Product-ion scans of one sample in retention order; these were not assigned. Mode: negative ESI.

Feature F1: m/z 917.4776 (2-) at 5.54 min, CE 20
87.007/1, 141.952/1, 142.049/1, 159.746/1, 168.967/1, 182.143/1, 207.456/1, 248.990/1, 256.543/1, 290.086/4, 290.764/1, 364.629/1, 390.177/1, 403.289/1, 403.837/1, 409.190/1, 409.387/1, 708.930/1, 749.787/1, 842.609/1, 895.447/1, 908.472/1, 917.479/100, 919.187/1, 920.504/1, 1036.816/2, 1040.646/1, 1517.926/1, 1544.864/1, 1545.886/1, 1560.432/1

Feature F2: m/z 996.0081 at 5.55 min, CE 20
66.089/13, 82.911/7, 99.026/7, 141.018/13, 147.985/15, 153.971/11, 221.008/17, 223.022/8, 280.207/7, 357.932/41, 379.932/25, 467.342/12, 469.943/70, 471.136/6, 481.972/11, 499.971/13, 503.967/13, 561.952/8, 566.963/7, 581.956/100, 582.138/7, 593.970/9, 603.959/41, 604.946/9, 693.971/41, 705.990/12, 747.500/8, 757.259/9, 805.986/25, 824.006/7, 827.986/16, 847.736/7, 905.359/7, 931.490/18, 965.932/12, 976.502/11

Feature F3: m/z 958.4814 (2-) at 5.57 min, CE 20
59.013/11, 90.894/3, 97.030/3, 118.092/4, 118.920/5, 140.786/3, 143.988/3, 179.847/3, 214.929/3, 220.080/3, 275.094/4, 305.871/3, 324.949/4, 342.994/3, 427.736/6, 549.696/3, 558.487/4, 673.232/3, 737.138/3, 767.888/3, 805.991/6, 857.202/3, 928.471/100, 928.904/3, 928.971/58, 929.434/4, 929.472/36, 940.955/5, 949.457/3, 1019.956/6, 1079.078/2, 1094.229/3, 1097.991/4, 1299.182/6, 1306.658/3, 1500.215/7

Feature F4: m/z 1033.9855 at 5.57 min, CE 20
68.996/9, 112.986/100, 1033.986/3

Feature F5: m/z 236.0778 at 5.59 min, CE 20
48.976/21, 57.977/100, 59.016/41, 59.997/28, 60.018/9, 63.961/89, 79.938/58, 114.038/59, 126.143/6, 132.046/39, 182.152/69, 192.172/60, 199.250/11, 214.761/10, 221.102/76

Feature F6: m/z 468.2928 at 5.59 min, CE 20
59.014/22, 61.989/100, 83.049/2, 141.015/36, 183.002/5, 223.019/5, 284.968/2, 304.996/2, 385.469/2, 386.814/2, 407.281/9, 408.285/51, 409.278/3

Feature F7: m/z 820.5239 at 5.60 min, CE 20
57.051/4, 112.986/10, 236.028/6, 240.272/12, 247.180/2, 248.814/2, 283.222/4, 319.945/2, 322.685/4, 333.172/9, 356.909/7, 357.828/5, 360.034/3, 395.210/5, 398.300/5, 412.387/3, 422.807/3, 472.094/5, 491.508/4, 492.986/5, 529.292/4, 531.813/3, 532.286/3, 571.257/2, 607.118/7, 635.010/6, 673.358/3, 678.808/6, 716.239/9, 733.491/5, 738.052/10, 746.555/3, 765.252/1, 766.338/5, 816.303/2, 820.523/100

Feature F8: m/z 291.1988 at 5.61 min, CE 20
79.957/100, 135.960/4, 146.846/3, 156.940/6, 158.941/4, 215.771/4, 247.096/4, 261.149/8, 277.968/3, 284.880/2, 287.077/10, 291.203/95

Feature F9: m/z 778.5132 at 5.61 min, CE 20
61.990/2, 105.984/1, 146.955/1, 167.975/2, 170.919/2, 171.807/2, 179.041/2, 186.023/2, 255.230/3, 301.322/1, 320.243/1, 436.274/4, 461.993/2, 470.863/1, 491.192/3, 494.928/2, 503.513/2, 506.385/2, 519.211/1, 523.321/2, 548.732/2, 557.332/2, 588.467/2, 608.893/1, 616.651/4, 621.787/2, 624.685/2, 694.569/1, 696.778/2, 728.877/2, 752.205/2, 760.357/2, 763.676/2, 773.667/3, 774.053/1, 778.513/100

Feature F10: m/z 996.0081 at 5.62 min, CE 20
75.006/18, 141.016/17, 151.023/5, 154.896/15, 223.023/9, 231.249/7, 242.302/6, 260.975/9, 265.145/12, 302.826/6, 357.931/52, 379.928/8, 451.284/9, 469.945/60, 473.016/6, 481.961/6, 503.964/13, 504.393/6, 522.177/10, 523.258/8, 565.966/15, 581.955/100, 593.981/18, 603.961/44, 604.954/13, 693.973/37, 698.247/6, 711.031/12, 728.003/23, 762.514/8, 802.886/5, 805.992/42, 827.991/11, 880.783/6, 956.290/12, 991.019/7

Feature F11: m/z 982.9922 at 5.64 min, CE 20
59.013/4, 61.988/100, 67.968/5, 74.930/4, 76.874/10, 87.894/7, 98.932/6, 120.136/3, 147.195/5, 226.153/7, 237.041/10, 248.842/4, 273.914/4, 278.314/4, 374.818/4, 455.000/7, 512.125/3, 519.394/6, 534.269/5, 591.745/5, 623.834/5, 633.217/6, 685.650/7, 692.922/7, 717.477/8, 737.477/3, 754.889/7, 787.989/10, 802.945/4, 805.990/6, 806.988/11, 807.994/17, 808.988/24, 941.785/5, 952.962/3, 982.986/15

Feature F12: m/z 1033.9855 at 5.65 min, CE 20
68.996/8, 112.985/100, 1033.982/3

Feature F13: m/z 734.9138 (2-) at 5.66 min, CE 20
59.014/14, 62.183/6, 101.023/7, 114.057/8, 131.281/6, 142.051/6, 161.044/7, 171.624/4, 238.987/6, 243.098/6, 265.213/4, 271.229/5, 283.265/6, 290.088/22, 351.432/4, 372.655/4, 394.278/4, 421.206/5, 474.915/5, 488.859/5, 493.165/5, 510.899/4, 578.514/4, 581.184/17, 632.643/4, 674.567/4, 734.911/100, 757.504/5, 888.641/12, 889.642/11, 1179.735/4, 1305.929/5, 1325.832/4, 1423.373/5, 1434.064/8, 1455.904/6

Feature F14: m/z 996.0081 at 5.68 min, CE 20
91.000/23, 111.006/12, 112.987/10, 122.967/18, 141.015/22, 144.975/16, 151.016/10, 262.757/18, 322.286/17, 336.214/14, 357.934/54, 379.935/16, 398.797/11, 420.390/11, 469.824/17, 469.945/89, 487.359/12, 503.970/26, 565.962/24, 572.013/12, 581.957/73, 593.979/11, 600.718/12, 603.960/84, 693.966/45, 702.900/16, 705.988/25, 719.991/11, 789.985/24, 805.986/100, 806.983/11, 827.989/26, 870.006/15, 907.928/16, 943.715/11, 971.989/13

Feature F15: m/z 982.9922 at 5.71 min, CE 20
60.018/4, 61.084/2, 61.989/100, 158.922/6, 176.202/5, 185.942/6, 250.044/3, 277.796/3, 283.041/5, 329.122/10, 358.925/7, 360.137/4, 385.769/2, 389.248/3, 406.706/3, 427.821/4, 436.534/5, 528.781/5, 621.208/3, 653.862/3, 683.696/4, 803.220/2, 805.984/5, 806.979/9, 807.991/14, 808.992/42, 809.992/4, 816.106/3, 836.421/2, 862.042/4, 866.732/2, 902.010/2, 921.748/4, 953.477/2, 962.782/3, 983.006/7

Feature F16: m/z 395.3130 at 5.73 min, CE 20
64.005/4, 65.001/100, 111.004/5, 147.002/5, 187.014/8, 219.086/5, 249.221/6, 255.235/15, 313.162/3, 319.153/14, 323.654/4, 354.710/3, 362.257/3, 383.343/4

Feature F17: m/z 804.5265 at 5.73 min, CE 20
54.045/1, 60.005/1, 72.106/2, 146.875/1, 168.967/2, 266.852/1, 282.761/1, 289.893/1, 297.241/1, 339.196/1, 370.826/1, 425.517/1, 500.055/1, 546.627/2, 559.765/1, 573.835/1, 651.622/1, 652.589/1, 700.737/1, 706.875/1, 709.901/1, 730.567/1, 746.555/1, 760.923/2, 767.705/2, 784.978/1, 799.149/1, 804.529/100

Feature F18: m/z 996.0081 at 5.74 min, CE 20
75.006/12, 84.038/6, 130.045/11, 133.119/8, 146.967/10, 153.152/6, 208.844/12, 245.918/6, 357.929/49, 379.922/9, 380.938/9, 415.159/10, 469.942/49, 481.962/44, 494.584/6, 503.961/27, 506.995/10, 581.958/81, 593.980/13, 603.957/18, 676.708/13, 677.875/20, 693.969/40, 705.455/6, 705.990/15, 786.420/9, 805.987/100, 827.991/8, 828.661/5, 853.625/15, 866.537/7, 871.547/6, 936.556/6, 936.599/6, 956.473/6, 992.902/6

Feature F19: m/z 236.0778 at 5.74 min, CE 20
76.987/14, 79.939/25, 105.927/8, 120.018/4, 121.879/9, 132.047/100, 198.898/8, 201.049/7, 217.143/17, 236.079/10

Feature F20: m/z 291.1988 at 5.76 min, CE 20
79.957/33, 88.874/6, 109.039/21, 121.033/23, 153.837/4, 183.020/9, 209.035/9, 241.761/5, 291.198/100

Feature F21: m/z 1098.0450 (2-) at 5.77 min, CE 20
122.966/5, 142.047/7, 238.713/9, 253.020/5, 290.089/64, 300.102/8, 332.098/10, 332.236/6, 374.589/10, 432.484/5, 579.752/7, 609.238/4, 623.206/6, 734.008/5, 788.802/6, 796.322/6, 801.272/8, 838.181/5, 852.778/7, 931.476/7, 952.489/9, 952.961/5, 996.222/8, 1026.557/7, 1052.572/8, 1054.763/6, 1098.048/100, 1100.191/5, 1242.558/5, 1340.087/8, 1369.995/12, 1431.617/6, 1472.654/8, 1572.919/5, 1602.115/7, 1614.900/8

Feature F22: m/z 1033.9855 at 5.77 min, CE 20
68.995/8, 112.923/2, 112.985/100, 1033.987/3

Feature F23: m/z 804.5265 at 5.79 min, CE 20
79.957/2, 84.029/1, 89.024/1, 96.958/2, 162.973/1, 203.789/1, 245.047/2, 283.263/2, 299.737/1, 308.683/1, 364.311/1, 381.026/1, 410.034/1, 413.044/1, 431.006/2, 462.291/1, 472.825/2, 493.009/1, 527.048/1, 527.184/1, 539.244/1, 549.117/1, 558.168/1, 558.925/1, 559.434/1, 564.887/2, 602.205/2, 655.925/1, 666.821/2, 672.943/1, 705.759/1, 726.383/1, 779.826/1, 784.764/1, 786.278/2, 804.531/100

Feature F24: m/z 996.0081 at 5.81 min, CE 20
68.011/8, 75.007/22, 112.986/9, 119.094/7, 146.072/7, 235.131/11, 245.918/18, 274.340/5, 306.222/9, 326.165/6, 336.705/5, 341.938/8, 357.931/12, 375.774/7, 379.934/15, 452.543/12, 469.946/82, 503.961/27, 581.958/100, 582.315/6, 582.479/6, 593.979/14, 600.373/6, 603.955/24, 693.969/32, 771.571/10, 789.993/8, 805.981/38, 806.958/6, 822.800/10, 827.982/8, 834.212/5, 846.148/7, 955.699/10, 966.992/5, 976.817/6

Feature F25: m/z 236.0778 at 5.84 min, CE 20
48.975/8, 132.050/100, 189.173/12, 195.860/7, 203.863/24, 205.967/19, 208.267/7, 219.153/22, 230.195/10

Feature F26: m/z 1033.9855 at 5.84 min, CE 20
68.995/7, 112.985/100, 1033.983/3

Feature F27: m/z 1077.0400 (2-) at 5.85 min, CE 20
56.118/2, 60.455/3, 87.010/3, 94.926/2, 109.915/2, 122.967/2, 136.730/2, 182.964/3, 192.973/3, 194.763/3, 272.071/3, 290.088/42, 291.092/5, 407.070/3, 450.157/3, 472.366/3, 537.188/2, 546.364/2, 642.969/3, 893.482/3, 931.499/11, 931.988/6, 937.194/2, 958.884/5, 972.943/2, 1017.525/2, 1027.548/2, 1055.043/2, 1055.540/3, 1068.041/2, 1077.043/100, 1078.549/3, 1215.091/2, 1572.892/3, 1573.899/3, 1684.867/3

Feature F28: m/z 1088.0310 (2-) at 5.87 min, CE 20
85.479/6, 86.392/3, 96.316/3, 101.837/4, 137.487/3, 157.078/5, 167.975/6, 218.156/3, 228.941/8, 237.854/3, 244.367/6, 245.014/3, 436.671/4, 452.697/3, 482.914/4, 503.768/3, 507.566/3, 531.380/4, 539.655/2, 557.734/3, 571.107/4, 654.859/3, 720.407/6, 886.873/9, 887.612/4, 897.766/4, 904.829/3, 906.230/6, 1072.916/5, 1082.805/2, 1088.031/100, 1212.039/4, 1410.671/4, 1467.524/3, 1527.374/5, 1556.205/5

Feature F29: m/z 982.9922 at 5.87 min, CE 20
61.988/100, 182.968/12, 223.018/8, 223.220/11, 240.946/6, 291.089/5, 291.202/10, 301.871/7, 335.672/3, 343.156/5, 361.701/7, 368.200/6, 372.079/4, 386.438/9, 404.656/5, 441.703/6, 466.486/7, 471.105/5, 498.800/15, 579.066/11, 602.418/5, 649.988/6, 684.567/8, 732.794/6, 752.091/3, 756.488/4, 805.981/7, 807.990/22, 808.987/66, 809.978/2, 810.179/3, 817.584/8, 840.769/11, 894.905/4, 952.972/7, 982.984/39

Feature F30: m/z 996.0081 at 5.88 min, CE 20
100.055/9, 131.009/12, 141.015/24, 161.110/10, 176.844/6, 332.046/5, 339.183/5, 357.931/21, 379.936/26, 469.945/74, 470.944/13, 477.032/10, 504.972/8, 544.550/8, 565.962/14, 578.458/11, 581.957/100, 582.952/6, 593.978/13, 603.958/37, 604.731/4, 614.375/9, 693.974/59, 694.969/11, 696.182/6, 728.004/9, 805.984/56, 806.938/6, 806.986/9, 813.617/6, 827.990/13, 831.434/11, 850.490/4, 879.885/8, 894.926/6, 955.460/9

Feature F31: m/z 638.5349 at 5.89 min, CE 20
59.015/3, 138.880/4, 143.989/6, 255.230/5, 257.791/2, 272.078/7, 276.096/6, 278.033/3, 295.810/3, 304.986/4, 308.295/4, 308.778/2, 360.183/4, 405.192/2, 428.353/2, 512.291/4, 520.295/3, 553.287/4, 578.515/100, 579.517/17

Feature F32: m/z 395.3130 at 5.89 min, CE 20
48.908/8, 65.001/100, 147.002/10, 179.119/4, 184.009/2, 188.958/14, 226.964/21, 226.987/3, 233.894/13, 298.788/11, 307.957/7, 311.171/6, 352.856/27, 380.165/5, 386.862/5

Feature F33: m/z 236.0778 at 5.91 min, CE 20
47.974/54, 79.938/76, 92.970/100, 132.045/53, 192.114/81, 216.911/63

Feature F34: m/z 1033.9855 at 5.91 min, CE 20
68.995/7, 112.985/100

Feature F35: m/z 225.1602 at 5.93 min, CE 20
81.037/13, 82.958/53, 83.051/100, 94.038/25, 100.968/75, 101.034/46, 101.934/30, 112.076/53, 130.135/17, 143.085/40, 158.935/49, 160.934/11, 167.799/15, 173.116/30, 195.142/9, 207.146/50, 225.157/90

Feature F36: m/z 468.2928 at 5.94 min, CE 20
59.015/39, 61.989/77, 129.946/3, 141.017/21, 141.071/2, 181.004/6, 183.006/3, 200.227/2, 220.243/2, 222.904/2, 223.018/3, 240.919/2, 251.916/4, 305.024/5, 386.841/4, 391.104/2, 407.279/4, 408.285/100, 409.206/4, 409.291/2, 420.849/3

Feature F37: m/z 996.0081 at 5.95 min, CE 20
68.878/17, 87.875/7, 124.848/7, 141.014/17, 151.018/42, 166.013/11, 245.912/9, 282.147/9, 282.819/10, 341.930/11, 357.932/31, 363.733/7, 369.950/18, 379.931/21, 469.941/67, 470.947/12, 503.971/11, 565.954/15, 581.956/100, 586.970/7, 593.978/9, 603.960/41, 623.670/14, 630.587/9, 693.968/62, 694.341/7, 700.203/7, 705.999/12, 717.733/7, 727.995/8, 789.181/11, 805.984/46, 806.109/11, 827.989/20, 951.758/11, 987.136/7

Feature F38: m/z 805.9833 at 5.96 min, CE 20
102.082/4, 109.864/3, 120.136/4, 134.864/3, 167.975/10, 187.972/3, 205.912/3, 222.261/2, 224.922/12, 225.996/4, 243.001/8, 256.938/2, 280.021/4, 283.264/4, 360.091/6, 366.740/5, 446.494/6, 451.404/8, 460.285/9, 464.312/7, 483.129/5, 516.902/4, 549.019/2, 570.435/3, 612.714/2, 642.969/8, 707.787/2, 715.794/6, 718.514/2, 732.516/7, 739.773/7, 742.571/2, 765.919/3, 779.652/4, 787.512/2, 805.983/100

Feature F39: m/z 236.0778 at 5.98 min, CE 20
48.976/100, 57.976/8, 59.013/6, 79.941/29, 92.047/32, 104.057/3, 132.049/79, 157.915/7, 158.081/14, 188.228/19, 206.034/22, 209.146/5

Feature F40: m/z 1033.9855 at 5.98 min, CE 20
68.995/9, 112.986/100, 1033.984/4

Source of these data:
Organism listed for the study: Mesocricetus auratus
Acquired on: Agilent 6545 QTOF
Study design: Untargeted lipidomics of Syrian hamster brain across hibernation stages: torpor, arousal and euthermic control. The study uses iterative MS/MS to annotate brain lipids and re-identify a methylated lysophosphatidic acid that increases in torpor.
Sample: chromatography: Reversed phase; Agilent InfinityLab Poroshell 120 EC-C18 (100 x 3mm,2.7um); material: Brain
Data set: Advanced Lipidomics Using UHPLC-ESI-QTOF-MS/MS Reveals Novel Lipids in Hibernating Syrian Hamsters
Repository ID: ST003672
